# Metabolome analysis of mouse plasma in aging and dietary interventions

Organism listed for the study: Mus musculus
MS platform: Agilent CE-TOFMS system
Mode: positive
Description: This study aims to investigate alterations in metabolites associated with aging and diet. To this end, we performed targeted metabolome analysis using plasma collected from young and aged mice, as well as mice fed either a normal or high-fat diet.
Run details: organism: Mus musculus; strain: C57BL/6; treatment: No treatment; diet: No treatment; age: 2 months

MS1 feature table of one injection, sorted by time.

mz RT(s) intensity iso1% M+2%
122.059 520 3.0e3 - -
66.456 521 5.3e3 - -
377.324 521 2.9e3 32 -
161.055 521 2.8e3 - -
66.903 522 3.4e3 - -
403.231 522 4.3e3 - -
68.019 523 4.2e3 - -
117.011 523 3.3e3 - -
66.941 523 3.3e3 - -
162.996 523 3.2e3 - -
153.035 524 7.7e3 - -
66.254 524 7.5e3 - -
84.960 524 3.6e3 - -
66.964 524 3.1e3 - -
83.150 524 2.5e3 - -
111.991 524 2.4e3 - -
195.020 524 2.3e3 - -
66.616 524 4.6e3 - -
403.237 525 4.8e3 - -
66.587 525 4.7e3 - -
66.823 525 3.7e3 - -
457.347 525 3.2e3 - -
377.330 525 2.4e3 - -
147.041 526 4.4e3 - -
107.073 526 3.6e3 - -
457.354 526 3.0e3 - -
164.985 526 2.2e3 - -
369.302 527 5.2e3 - -
165.025 528 7.6e3 - -
104.002 528 3.9e3 - -
67.437 528 2.3e3 - -
180.041 528 2.3e3 - -
102.012 528 2.2e3 - -
66.230 529 8.1e3 - -
119.020 529 6.5e3 - -
76.046 529 2.3e3 - -
93.050 531 4.3e3 - -
66.489 532 5.2e3 - -
66.526 532 5.0e3 - -
377.324 532 3.0e3 - -
87.009 532 2.2e3 - -
403.231 533 4.9e3 - -
107.069 533 3.3e3 - -
117.007 533 3.3e3 - -
457.347 533 3.2e3 - -
197.230 533 2.2e3 - -
369.296 534 5.0e3 - -
129.029 534 8.0e3 - -
68.019 534 4.7e3 - -
153.031 535 6.1e3 - -
87.005 535 2.2e3 - -
135.024 536 3.6e3 - -
531.394 536 2.3e3 - -
87.081 537 2.7e3 - -
66.451 538 5.6e3 - -
117.011 538 3.3e3 - -
125.039 538 2.6e3 - -
66.644 538 4.4e3 - -
153.035 539 6.9e3 - -
165.015 539 2.6e3 - -
101.014 539 2.4e3 - -
165.059 540 7.7e3 - -
135.028 540 4.2e3 - -
93.054 541 4.7e3 - -
164.985 541 2.3e3 - -
84.073 541 2.3e3 - -
117.007 542 3.3e3 - -
84.077 544 2.2e3 - -
197.224 544 2.4e3 - -
66.230 545 8.2e3 - -
66.700 546 4.1e3 - -
197.229 547 2.2e3 - -
66.587 548 4.8e3 - -
161.059 549 2.9e3 - -
377.331 549 2.8e3 33 -
64.747 549 2.2e3 - -
66.521 550 5.0e3 - -
135.024 550 2.9e3 - -
67.011 551 3.2e3 - -
377.323 551 3.0e3 - -
152.126 552 2.3e3 - -
68.022 552 4.3e3 - -
107.069 552 3.8e3 - -
182.033 553 2.8e3 - -
134.997 554 7.7e3 - -
165.059 554 7.6e3 22 -
153.031 554 7.5e3 - -
162.991 554 7.0e3 - -
67.219 554 3.0e3 - -
219.055 554 6.6e3 - -
66.296 555 6.8e3 - -
66.324 556 6.8e3 - -
197.224 557 2.2e3 - -
153.008 559 8.4e3 - -
135.027 559 4.2e3 - -
297.246 559 2.8e3 - -
116.987 560 8.4e3 - -
66.587 560 4.5e3 - -
84.961 560 3.2e3 - -
195.025 560 2.4e3 - -
